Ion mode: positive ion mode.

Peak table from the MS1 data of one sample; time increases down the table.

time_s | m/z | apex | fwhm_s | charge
256 | 1189.324 | 4.9e1 | 3 | -
256 | 690.117 | 1.6e1 | 3 | -
256 | 158.006 | 1.6e1 | 3 | -
257 | 529.047 | 3.7e1 | 3 | -
257 | 614.140 | 2.1e1 | 3 | -
257 | 918.396 | 1.4e1 | 6 | -
257 | 627.153 | 1.2e1 | 4 | -
257 | 633.120 | 3.9e1 | 4 | 1
258 | 648.586 | 2.7e1 | 4 | -
258 | 945.157 | 1.6e1 | 3 | 2
259 | 102.091 | 2.0e1 | 5 | -
259 | 115.972 | 7.1e0 | 5 | -
260 | 155.003 | 3.2e1 | 9 | -
260 | 110.019 | 1.1e1 | 7 | -
260 | 111.982 | 1.5e1 | 4 | -
260 | 100.508 | 9.0e0 | 2 | -
261 | 158.008 | 1.7e1 | 5 | -
261 | 611.153 | 2.4e1 | 4 | -
261 | 339.077 | 2.2e1 | 4 | -
262 | 128.953 | 2.5e1 | 6 | -
262 | 105.036 | 3.5e1 | 3 | -
263 | 812.124 | 2.8e1 | 2 | -
263 | 798.136 | 1.0e1 | 4 | -
263 | 756.189 | 4.2e1 | 3 | -
263 | 182.980 | 9.1e0 | 4 | -
264 | 112.020 | 1.2e1 | 5 | -
264 | 114.076 | 8.1e0 | 5 | -
264 | 841.128 | 4.2e1 | 4 | -
264 | 559.057 | 2.1e1 | 4 | -
264 | 785.196 | 1.8e1 | 4 | -
265 | 1305.300 | 2.6e1 | 3 | -
265 | 682.118 | 1.7e1 | 4 | -
265 | 843.140 | 1.5e1 | 2 | -
265 | 801.198 | 3.3e1 | 2 | -
265 | 1464.295 | 2.1e1 | 3 | -
265 | 177.059 | 1.4e1 | 5 | -
266 | 652.126 | 1.9e1 | 5 | -
268 | 566.288 | 8.1e0 | 6 | -
268 | 186.961 | 2.0e1 | 7 | -
269 | 737.419 | 4.7e1 | 3 | -
269 | 496.218 | 3.2e1 | 3 | -
269 | 611.172 | 3.0e1 | 11 | -
269 | 158.006 | 1.7e1 | 3 | -
269 | 736.753 | 4.4e1 | 3 | 1
269 | 112.017 | 1.3e1 | 10 | -
270 | 374.235 | 3.7e1 | 2 | -
270 | 772.221 | 3.2e1 | 3 | -
271 | 765.170 | 8.1e0 | 3 | -
271 | 463.134 | 1.0e1 | 3 | -
272 | 835.221 | 6.1e0 | 5 | -
273 | 114.971 | 1.3e1 | 5 | -
273 | 496.223 | 3.4e1 | 2 | -
273 | 158.006 | 2.2e1 | 5 | -
273 | 711.175 | 1.5e1 | 3 | -
273 | 115.969 | 1.2e1 | 7 | -
273 | 145.933 | 8.1e0 | 5 | -
274 | 171.155 | 6.1e0 | 4 | -
275 | 154.999 | 2.5e1 | 4 | -
275 | 580.176 | 9.1e0 | 3 | -
276 | 789.230 | 1.9e1 | 4 | -
277 | 342.223 | 3.8e1 | 4 | -
277 | 186.962 | 2.3e1 | 3 | -
277 | 363.153 | 3.2e1 | 4 | -
277 | 130.972 | 3.1e1 | 7 | -
277 | 107.070 | 2.0e1 | 3 | -
277 | 235.183 | 1.1e1 | 3 | -
277 | 717.152 | 9.0e0 | 3 | -
278 | 111.021 | 3.6e1 | 25 | -
279 | 554.228 | 2.1e1 | 3 | -
279 | 201.015 | 1.7e1 | 4 | -
279 | 130.013 | 8.1e0 | 5 | -
279 | 137.063 | 4.1e1 | 3 | -
279 | 559.165 | 2.5e1 | 4 | -
280 | 596.176 | 2.7e1 | 4 | -
280 | 155.005 | 2.7e1 | 8 | -
280 | 610.185 | 2.2e1 | 3 | -
281 | 280.058 | 1.6e1 | 3 | -
281 | 139.972 | 1.0e1 | 5 | -
281 | 540.248 | 4.4e1 | 3 | -
282 | 578.175 | 1.6e1 | 4 | -
282 | 185.990 | 1.4e1 | 6 | -
283 | 625.193 | 3.1e1 | 5 | -
283 | 596.195 | 2.2e1 | 5 | -
283 | 130.967 | 4.4e1 | 7 | -
283 | 112.962 | 7.7e0 | 4 | -
284 | 831.225 | 3.0e1 | 4 | -
284 | 699.067 | 2.0e1 | 3 | -
285 | 963.300 | 1.0e1 | 5 | -
285 | 114.969 | 7.5e0 | 6 | -
285 | 112.018 | 1.3e1 | 3 | -
286 | 802.232 | 3.4e1 | 3 | -
287 | 803.218 | 1.4e1 | 4 | -
287 | 186.955 | 2.0e1 | 5 | -
288 | 130.972 | 3.2e1 | 7 | -
288 | 158.006 | 2.0e1 | 6 | -
289 | 207.068 | 3.1e1 | 3 | -
289 | 112.019 | 1.4e1 | 7 | -
289 | 128.955 | 3.4e1 | 28 | -
289 | 130.010 | 9.1e0 | 5 | -
290 | 165.059 | 3.8e1 | 3 | -
